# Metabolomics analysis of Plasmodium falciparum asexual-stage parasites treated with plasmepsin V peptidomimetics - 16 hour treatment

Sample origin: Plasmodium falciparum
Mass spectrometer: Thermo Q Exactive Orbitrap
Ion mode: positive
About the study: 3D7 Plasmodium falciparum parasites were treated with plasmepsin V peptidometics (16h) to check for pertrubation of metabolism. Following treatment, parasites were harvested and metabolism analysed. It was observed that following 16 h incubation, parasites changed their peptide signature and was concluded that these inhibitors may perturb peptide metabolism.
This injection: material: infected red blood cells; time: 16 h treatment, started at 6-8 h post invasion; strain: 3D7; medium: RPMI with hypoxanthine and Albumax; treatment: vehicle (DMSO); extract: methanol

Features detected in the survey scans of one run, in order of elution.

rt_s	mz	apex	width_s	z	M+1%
729	733.253	8.3e4	13	1	51
729	156.042	4.6e4	4	-	-
730	256.059	1.0e5	65	-	-
730	246.108	5.0e4	12	-	-
730	453.236	4.5e4	7	-	-
731	216.123	2.7e5	17	-	-
731	247.128	1.7e5	15	-	-
731	212.061	1.2e5	20	-	-
731	340.191	6.9e4	21	-	-
731	351.996	6.1e4	5	-	-
731	183.065	4.2e4	9	-	-
732	253.129	5.8e4	10	-	-
732	183.026	5.4e4	15	-	-
732	342.265	5.3e4	9	-	-
732	199.169	4.6e4	8	-	-
732	340.424	3.4e4	20	-	-
733	223.019	8.5e4	22	-	-
733	246.091	6.6e4	13	-	-
733	234.095	4.0e4	12	-	-
734	682.517	5.1e4	10	-	-
735	337.160	1.8e5	15	-	-
735	189.123	9.4e4	11	-	-
735	201.037	7.6e4	21	-	-
735	147.113	7.1e4	14	-	-
735	213.123	6.8e4	15	-	-
735	340.314	5.3e4	14	-	-
735	326.280	4.6e4	27	-	-
736	160.097	3.7e5	15	-	-
736	116.102	1.4e5	15	-	-
736	351.751	9.4e4	18	-	-
736	281.113	9.0e4	10	-	-
736	302.564	7.6e4	6	-	-
736	340.203	7.1e4	19	-	-
736	294.206	5.8e4	21	-	-
737	116.054	2.5e5	7	-	-
737	212.129	1.1e5	17	-	-
737	212.068	9.5e4	13	-	-
737	340.327	8.8e4	7	-	-
737	199.060	6.5e4	12	-	-
737	154.026	6.1e4	6	-	-
